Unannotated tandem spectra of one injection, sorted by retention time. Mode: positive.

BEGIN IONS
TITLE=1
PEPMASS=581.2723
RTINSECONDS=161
101.066 6
158.075 7
167.066 11
249.057 9
249.108 100
250.111 11
265.109 9
265.136 18
266.992 7
267.035 9
267.121 32
267.155 65
268.155 7
281.133 14
337.092 32
338.116 14
365.134 11
402.156 8
END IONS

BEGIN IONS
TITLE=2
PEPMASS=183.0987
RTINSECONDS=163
81.067 5
95.080 2
123.045 20
131.973 7
139.113 8
141.961 8
142.071 7
142.957 6
154.076 3
159.903 3
159.960 10
183.099 100
END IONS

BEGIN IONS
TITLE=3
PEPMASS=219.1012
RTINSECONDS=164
105.038 17
128.062 7
158.047 7
159.063 6
161.096 5
163.113 8
174.056 10
174.098 7
175.062 8
178.984 7
183.103 6
187.065 11
189.086 19
191.102 4
197.010 7
200.101 6
215.019 6
219.098 100
END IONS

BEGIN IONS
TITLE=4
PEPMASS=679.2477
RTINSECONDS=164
337.006 4
337.104 51
337.158 3
338.096 9
338.111 9
363.159 2
365.134 100
366.135 28
367.146 5
519.107 2
END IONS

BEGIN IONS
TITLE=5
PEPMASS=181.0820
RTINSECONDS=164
116.002 10
121.098 6
124.053 7
159.976 12
163.065 22
165.061 11
181.085 100
END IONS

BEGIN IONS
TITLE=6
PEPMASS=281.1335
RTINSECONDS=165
87.067 8
99.044 8
105.021 5
111.109 8
139.047 6
155.108 7
164.077 6
165.063 6
165.086 6
173.069 5
177.109 6
181.091 7
203.117 5
263.253 5
265.106 6
265.182 7
265.259 12
281.134 100
END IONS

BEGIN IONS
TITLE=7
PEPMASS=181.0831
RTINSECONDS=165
105.029 8
123.080 7
159.962 7
165.130 8
176.894 4
181.083 100
END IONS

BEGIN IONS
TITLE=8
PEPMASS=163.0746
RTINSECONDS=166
105.033 34
107.047 14
136.064 6
146.105 9
163.071 100
END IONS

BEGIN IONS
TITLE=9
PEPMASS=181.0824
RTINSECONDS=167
108.963 54
123.050 42
123.116 85
127.076 54
131.976 69
159.036 18
165.092 100
175.971 71
177.955 36
177.975 57
END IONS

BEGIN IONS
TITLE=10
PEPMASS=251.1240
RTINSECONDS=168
83.078 5
99.086 3
105.033 3
112.080 3
149.016 3
173.058 3
175.134 4
177.060 3
191.059 4
192.056 4
193.127 3
203.058 4
215.091 4
221.086 3
233.072 8
234.104 10
235.082 4
251.125 100
END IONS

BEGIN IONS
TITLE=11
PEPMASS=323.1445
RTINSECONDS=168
121.058 8
129.092 10
149.099 10
165.083 8
174.065 13
182.043 8
193.034 10
201.055 8
215.018 8
229.072 9
233.084 8
265.103 16
289.130 8
305.102 10
305.142 13
321.120 20
321.159 23
323.148 100
END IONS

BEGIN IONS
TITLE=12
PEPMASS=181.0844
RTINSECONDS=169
107.049 27
109.100 20
113.955 27
125.057 8
135.082 22
154.084 31
159.972 41
163.107 24
165.047 27
165.096 16
181.082 100
END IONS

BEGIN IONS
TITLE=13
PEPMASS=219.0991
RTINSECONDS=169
89.008 15
105.035 23
109.083 15
111.074 12
137.095 26
155.109 18
173.122 19
183.056 12
183.178 5
186.058 7
189.085 17
190.011 13
201.092 10
202.123 11
215.023 11
219.096 100
END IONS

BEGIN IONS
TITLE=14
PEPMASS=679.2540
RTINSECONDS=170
335.173 2
337.027 3
337.100 43
338.106 10
339.170 2
365.134 100
366.134 21
367.145 5
END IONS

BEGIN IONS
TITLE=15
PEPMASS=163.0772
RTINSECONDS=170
105.036 100
106.093 7
107.086 30
END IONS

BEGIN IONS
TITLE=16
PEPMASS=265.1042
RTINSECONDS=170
95.089 2
107.047 2
129.057 2
149.072 2
159.077 4
161.000 2
177.139 2
187.080 6
189.091 2
204.078 5
215.001 2
229.130 2
231.104 3
237.119 4
247.088 2
247.122 3
249.113 100
265.105 20
END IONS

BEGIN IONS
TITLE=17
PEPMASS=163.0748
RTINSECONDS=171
91.023 9
105.032 19
123.036 8
163.072 100
END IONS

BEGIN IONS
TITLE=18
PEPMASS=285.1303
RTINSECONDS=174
95.048 6
95.083 11
99.050 7
111.078 8
122.983 6
126.061 7
211.104 7
249.272 6
251.109 10
253.082 10
265.248 13
267.123 8
267.153 9
268.119 9
281.092 8
283.155 8
283.254 6
285.131 100
END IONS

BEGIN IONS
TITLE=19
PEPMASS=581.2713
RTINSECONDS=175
265.141 2
267.156 100
268.158 19
269.172 2
337.098 14
338.104 6
END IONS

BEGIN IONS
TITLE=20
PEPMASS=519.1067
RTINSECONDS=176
198.146 79
212.056 70
227.941 66
235.077 100
236.964 67
243.098 68
257.061 69
267.153 90
268.148 66
307.132 75
334.199 68
337.099 79
341.780 67
386.466 70
423.141 93
453.211 72
497.180 66
503.163 80
END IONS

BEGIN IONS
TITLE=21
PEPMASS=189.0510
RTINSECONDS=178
169.033 10
189.055 100
END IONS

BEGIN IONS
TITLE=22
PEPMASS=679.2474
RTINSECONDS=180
337.103 50
338.110 13
339.114 3
365.134 100
366.138 22
367.119 4
367.145 5
367.207 5
END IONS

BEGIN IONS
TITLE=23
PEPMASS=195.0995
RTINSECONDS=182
133.023 20
135.087 7
149.081 8
151.029 4
159.110 12
178.115 9
179.115 18
195.098 100
END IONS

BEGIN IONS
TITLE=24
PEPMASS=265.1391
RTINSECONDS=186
109.105 3
171.124 3
173.059 4
187.096 4
189.125 4
203.064 3
205.079 6
205.179 4
209.112 5
229.133 6
231.072 5
231.122 3
235.100 3
249.131 4
249.157 3
263.079 3
263.127 3
265.139 100
END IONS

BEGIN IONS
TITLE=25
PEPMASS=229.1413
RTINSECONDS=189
93.041 9
105.034 7
107.088 6
109.100 5
121.068 10
139.111 10
148.121 7
149.048 8
157.020 8
169.112 7
173.106 15
192.107 6
201.132 10
211.100 6
212.104 7
213.099 7
227.120 6
229.142 100
END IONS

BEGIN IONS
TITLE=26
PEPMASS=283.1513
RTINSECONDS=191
123.120 12
127.032 10
127.116 8
153.092 8
160.120 9
160.951 9
161.013 8
163.136 9
164.999 8
177.163 9
191.144 9
199.095 10
200.144 9
247.139 9
247.244 18
248.139 10
265.137 16
283.154 100
END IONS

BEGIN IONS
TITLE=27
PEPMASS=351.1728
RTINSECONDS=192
105.035 22
153.082 13
175.075 15
188.102 12
217.044 14
217.151 13
249.146 15
281.044 13
281.083 16
281.172 12
289.097 17
293.206 19
297.089 12
297.174 12
304.188 30
333.140 15
349.121 33
349.161 100
END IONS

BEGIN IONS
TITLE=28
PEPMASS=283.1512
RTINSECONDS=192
93.064 7
97.062 7
97.094 6
99.047 7
99.079 6
121.104 10
127.044 7
165.128 7
195.106 6
209.116 6
220.142 6
225.047 6
225.066 7
226.122 6
235.139 8
265.254 11
281.164 8
283.149 100
END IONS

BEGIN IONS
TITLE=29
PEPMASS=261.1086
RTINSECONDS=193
99.081 44
109.062 21
149.106 35
166.135 32
168.135 21
174.093 31
183.134 100
184.145 35
198.078 41
199.110 26
201.075 27
207.137 22
224.161 37
227.125 29
227.166 33
241.134 30
243.116 28
245.127 30
END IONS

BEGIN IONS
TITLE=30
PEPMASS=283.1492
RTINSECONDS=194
105.037 10
111.121 11
123.044 10
123.063 8
151.152 9
167.099 8
169.017 9
195.095 8
199.098 10
205.197 7
212.995 10
247.098 8
253.069 10
265.098 8
265.237 17
267.095 8
281.130 8
283.152 100
END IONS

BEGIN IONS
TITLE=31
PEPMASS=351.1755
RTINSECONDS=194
99.046 23
105.036 16
109.061 19
113.056 16
150.063 11
151.091 11
205.133 11
248.125 11
263.110 11
277.073 15
279.108 14
285.078 17
308.156 13
333.158 12
334.297 12
349.160 25
349.186 23
351.175 100
END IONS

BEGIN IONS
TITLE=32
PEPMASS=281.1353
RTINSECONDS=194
93.068 25
97.099 23
105.031 27
108.050 27
109.066 18
144.994 28
185.135 32
205.119 23
207.103 20
214.968 29
221.127 19
247.219 21
247.247 20
263.231 19
265.254 25
268.036 35
279.116 22
281.132 100
END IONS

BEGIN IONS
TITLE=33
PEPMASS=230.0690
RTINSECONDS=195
105.004 10
105.032 77
106.020 11
106.040 14
107.036 7
149.055 15
150.041 13
150.064 38
160.987 21
163.018 14
179.002 11
181.039 7
197.012 42
207.039 11
208.051 6
212.099 42
215.023 100
230.066 79
END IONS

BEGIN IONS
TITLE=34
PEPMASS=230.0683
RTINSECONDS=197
105.034 62
106.036 23
107.038 12
145.003 15
149.026 12
149.059 35
150.064 36
160.987 20
178.999 40
181.034 18
195.124 15
197.014 86
207.054 14
211.114 13
212.097 37
215.021 100
216.028 17
230.072 94
END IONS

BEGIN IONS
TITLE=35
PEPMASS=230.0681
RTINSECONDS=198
105.029 42
107.039 58
109.061 42
111.070 32
149.001 57
149.055 50
160.984 84
177.130 33
185.112 51
186.004 52
193.124 44
197.013 77
211.099 30
212.078 39
213.094 54
213.143 54
215.020 100
225.022 39
END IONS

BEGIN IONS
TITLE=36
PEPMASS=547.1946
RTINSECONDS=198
181.050 3
233.076 15
234.085 4
337.102 100
338.103 23
339.117 2
END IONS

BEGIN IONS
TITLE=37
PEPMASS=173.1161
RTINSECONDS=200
93.053 40
105.028 16
109.100 100
119.078 60
126.084 22
150.017 67
154.090 46
155.108 87
158.073 30
159.098 47
END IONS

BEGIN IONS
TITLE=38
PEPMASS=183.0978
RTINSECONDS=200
99.039 6
100.083 15
101.941 15
137.132 16
141.938 14
141.959 12
155.139 21
156.141 37
159.973 4
160.966 20
165.081 18
169.091 15
183.102 100
END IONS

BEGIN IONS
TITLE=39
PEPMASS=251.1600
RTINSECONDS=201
125.132 11
165.097 9
169.076 9
205.119 9
207.131 10
211.115 7
213.034 4
233.156 7
247.090 6
249.107 8
251.162 100
END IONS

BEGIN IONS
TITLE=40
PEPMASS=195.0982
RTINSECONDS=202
105.031 9
107.085 6
111.029 4
117.063 3
121.067 4
151.115 5
162.063 6
177.064 6
193.130 7
193.148 4
195.096 100
END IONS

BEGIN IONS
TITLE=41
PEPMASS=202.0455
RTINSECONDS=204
84.961 67
87.033 91
105.033 65
118.094 100
139.071 91
141.090 94
155.048 39
191.029 67
191.050 69
197.078 96
END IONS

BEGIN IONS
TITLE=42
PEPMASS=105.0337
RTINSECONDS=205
105.035 100
105.068 25
105.159 3
105.273 4
105.521 4
END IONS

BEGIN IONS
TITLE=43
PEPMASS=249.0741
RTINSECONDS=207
95.046 12
109.099 6
121.021 18
121.101 12
123.055 13
129.050 33
130.053 12
157.128 24
188.231 13
189.092 8
191.059 9
205.067 8
219.047 13
225.140 9
229.111 20
231.068 9
231.122 11
249.077 100
END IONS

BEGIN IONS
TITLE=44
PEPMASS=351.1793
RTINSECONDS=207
99.027 35
107.084 34
135.087 28
155.039 27
193.122 31
205.133 33
207.137 50
225.043 39
235.094 57
245.129 30
270.048 31
316.121 29
317.148 36
317.176 28
333.146 30
335.161 29
349.172 58
349.196 100
END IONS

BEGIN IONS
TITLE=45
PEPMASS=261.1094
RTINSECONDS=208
155.098 17
159.100 7
179.056 6
181.113 8
183.106 6
189.108 7
190.119 12
196.891 6
203.037 10
209.079 7
212.031 9
225.139 8
226.156 8
229.083 12
235.087 10
243.161 11
245.183 18
261.113 100
END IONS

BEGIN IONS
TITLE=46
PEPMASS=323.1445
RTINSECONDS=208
125.105 9
135.108 6
162.126 10
171.137 8
177.144 5
179.066 6
204.063 7
243.061 7
265.252 7
283.265 7
290.201 7
295.097 7
299.115 6
304.174 7
307.178 8
321.132 9
321.169 15
323.147 100
END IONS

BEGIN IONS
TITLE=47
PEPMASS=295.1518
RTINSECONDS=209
105.078 11
107.083 12
109.092 10
175.139 11
179.005 22
195.105 11
206.150 10
261.224 11
265.088 13
277.144 12
277.210 11
278.108 10
279.072 12
279.161 17
284.094 11
293.169 19
293.209 10
295.154 100
END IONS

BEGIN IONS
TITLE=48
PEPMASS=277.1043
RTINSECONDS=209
106.036 35
131.077 31
149.057 27
151.112 100
164.084 37
183.108 39
213.081 36
215.021 64
225.104 36
229.965 26
231.044 44
233.132 57
249.183 31
258.110 42
259.086 67
260.121 26
261.110 31
261.162 36
END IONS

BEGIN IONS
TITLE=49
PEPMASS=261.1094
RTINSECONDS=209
99.010 64
121.065 72
147.085 68
171.083 92
179.109 44
185.038 37
188.070 83
217.112 64
225.198 52
227.170 37
242.107 21
243.116 80
243.160 100
245.156 60
258.979 27
259.113 31
END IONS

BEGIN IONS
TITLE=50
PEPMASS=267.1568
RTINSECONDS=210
107.079 11
124.075 9
136.063 12
141.090 11
149.057 8
149.098 10
167.135 10
168.132 13
206.108 12
209.119 9
221.157 8
227.108 9
248.108 8
249.142 11
249.173 10
265.082 22
265.151 10
267.155 100
END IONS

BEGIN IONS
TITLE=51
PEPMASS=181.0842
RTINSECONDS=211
105.015 17
105.035 100
122.968 26
123.009 12
123.042 48
123.143 5
141.054 13
153.034 13
156.141 41
162.123 15
163.075 18
END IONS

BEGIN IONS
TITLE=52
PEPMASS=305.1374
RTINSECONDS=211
85.067 9
109.070 9
121.093 11
124.056 9
125.100 8
137.101 9
141.093 9
156.132 10
183.101 9
207.089 8
213.144 7
213.165 9
225.156 10
251.172 9
287.185 8
303.099 12
303.215 17
305.135 100
END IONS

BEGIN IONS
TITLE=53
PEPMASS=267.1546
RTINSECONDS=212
97.067 19
111.111 14
115.006 12
123.039 18
149.060 14
157.075 11
170.054 28
183.076 21
202.140 18
203.096 12
234.116 16
238.134 17
239.144 12
241.075 13
245.097 13
249.150 38
261.101 12
267.156 100
END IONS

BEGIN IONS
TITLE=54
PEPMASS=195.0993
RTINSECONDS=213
107.067 19
109.107 23
176.031 10
177.136 7
195.099 100
END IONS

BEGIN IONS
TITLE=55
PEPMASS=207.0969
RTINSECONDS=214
91.057 10
123.044 9
149.008 9
207.097 100
END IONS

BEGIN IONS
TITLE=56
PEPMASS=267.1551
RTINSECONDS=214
95.048 49
101.063 48
123.042 64
156.974 27
173.100 48
181.120 28
199.857 68
205.068 30
207.061 28
244.083 26
245.015 52
248.117 39
249.114 30
249.181 44
250.180 53
251.123 27
251.199 77
265.143 100
END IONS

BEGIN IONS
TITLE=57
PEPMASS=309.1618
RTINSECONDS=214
99.075 54
125.055 65
163.114 100
167.035 71
173.130 58
175.041 55
215.027 56
221.158 59
223.983 71
225.070 70
227.168 54
273.138 56
273.180 63
275.199 67
291.139 70
293.199 95
307.149 61
307.206 92
END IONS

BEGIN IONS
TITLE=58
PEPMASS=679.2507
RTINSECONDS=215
177.093 2
197.128 2
249.132 2
310.153 2
335.130 3
335.172 3
337.102 78
338.108 11
339.120 2
363.180 10
363.213 3
365.020 2
365.133 100
365.196 2
366.137 26
367.141 6
422.195 2
END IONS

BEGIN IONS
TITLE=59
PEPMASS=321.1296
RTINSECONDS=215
121.063 9
136.064 7
195.101 7
196.089 8
206.150 7
222.092 8
225.086 9
249.150 7
263.058 9
265.112 7
265.133 9
289.156 11
301.141 8
303.151 8
305.164 7
309.139 8
319.160 11
321.133 100
END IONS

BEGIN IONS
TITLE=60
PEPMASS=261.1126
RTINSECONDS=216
81.065 5
95.048 6
122.096 7
125.097 7
169.061 4
179.116 11
206.233 2
220.171 7
222.978 5
226.127 6
243.166 7
243.295 1
245.044 4
245.239 7
261.110 100
END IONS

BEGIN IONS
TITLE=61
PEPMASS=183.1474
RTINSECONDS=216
97.964 19
109.009 31
123.048 21
141.962 14
153.067 17
155.049 15
155.961 24
156.074 15
156.134 18
158.945 17
159.968 38
165.094 14
170.050 13
178.975 8
183.146 100
END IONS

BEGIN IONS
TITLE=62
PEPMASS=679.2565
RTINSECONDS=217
335.157 3
336.992 3
337.103 63
338.108 14
339.114 3
349.188 4
349.225 2
364.186 2
365.055 6
365.136 100
366.141 25
367.126 2
367.208 4
END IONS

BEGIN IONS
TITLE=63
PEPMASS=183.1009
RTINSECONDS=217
97.970 17
99.043 34
106.038 21
109.026 21
123.068 7
124.030 19
133.017 26
140.946 25
141.965 16
143.074 21
147.086 26
156.135 68
159.974 43
165.092 27
167.107 25
177.982 10
183.098 100
END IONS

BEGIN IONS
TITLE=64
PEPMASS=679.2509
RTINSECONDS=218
249.112 2
335.190 3
337.028 2
337.101 44
338.102 12
363.184 2
365.133 100
365.196 3
366.131 21
367.142 5
395.173 3
END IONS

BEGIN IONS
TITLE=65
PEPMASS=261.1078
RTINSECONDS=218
105.030 59
143.101 70
157.106 57
163.113 100
197.141 72
199.107 27
238.964 42
243.154 63
244.102 87
253.104 34
END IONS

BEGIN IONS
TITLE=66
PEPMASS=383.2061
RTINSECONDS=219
99.048 33
101.065 26
121.102 30
123.040 64
135.116 31
151.116 36
167.076 27
167.100 30
203.057 26
225.112 34
269.160 26
277.109 36
353.134 26
363.176 39
367.245 26
381.151 52
381.194 90
383.202 100
END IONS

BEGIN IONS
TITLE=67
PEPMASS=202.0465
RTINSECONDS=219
84.960 7
93.075 10
95.072 12
121.102 10
123.075 10
187.127 10
188.046 5
202.043 100
END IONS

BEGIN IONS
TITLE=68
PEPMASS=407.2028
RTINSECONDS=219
153.062 5
186.062 4
204.140 5
215.126 6
221.103 6
248.114 5
251.129 19
259.154 5
263.126 8
281.033 5
307.090 5
313.093 5
320.673 8
336.990 5
370.220 5
389.205 5
405.185 19
407.198 100
END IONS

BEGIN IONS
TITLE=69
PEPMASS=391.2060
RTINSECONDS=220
81.070 5
137.059 6
149.062 5
166.056 5
167.075 8
203.096 9
235.098 5
245.142 7
277.245 5
301.222 6
311.147 5
371.077 5
373.159 9
389.071 12
389.172 8
389.217 22
389.248 40
391.209 100
END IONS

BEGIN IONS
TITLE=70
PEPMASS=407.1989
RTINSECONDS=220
107.043 8
157.018 12
160.109 7
164.074 9
165.086 8
191.074 9
215.119 11
235.067 8
251.120 30
257.042 11
295.127 7
310.093 7
337.192 10
339.232 8
391.157 8
405.104 8
405.188 30
407.195 100
END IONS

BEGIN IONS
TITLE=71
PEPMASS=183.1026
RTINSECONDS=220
95.084 100
107.028 52
109.082 50
119.074 40
125.053 9
148.972 36
156.139 76
159.975 54
164.107 42
165.022 35
165.088 51
END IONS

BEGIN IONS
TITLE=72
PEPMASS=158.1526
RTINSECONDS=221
141.087 10
158.155 100
END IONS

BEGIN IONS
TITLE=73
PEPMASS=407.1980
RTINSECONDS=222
233.074 26
251.125 13
256.198 8
257.008 6
299.007 8
313.155 7
321.213 8
328.221 7
337.087 6
373.138 7
373.177 10
373.206 10
389.168 7
390.189 6
394.202 7
405.142 7
405.180 34
407.201 100
END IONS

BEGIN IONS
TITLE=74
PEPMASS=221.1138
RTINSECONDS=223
155.100 7
175.101 10
193.115 10
207.005 10
217.906 9
221.115 100
END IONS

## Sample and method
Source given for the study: environmental samples
Instrument: maXis
Study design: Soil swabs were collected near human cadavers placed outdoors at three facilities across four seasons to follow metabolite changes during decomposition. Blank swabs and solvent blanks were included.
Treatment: cadaver decomposition
Method: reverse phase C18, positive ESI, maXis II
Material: soil swab near human cadaver
Setting: temperate forest facility
Title: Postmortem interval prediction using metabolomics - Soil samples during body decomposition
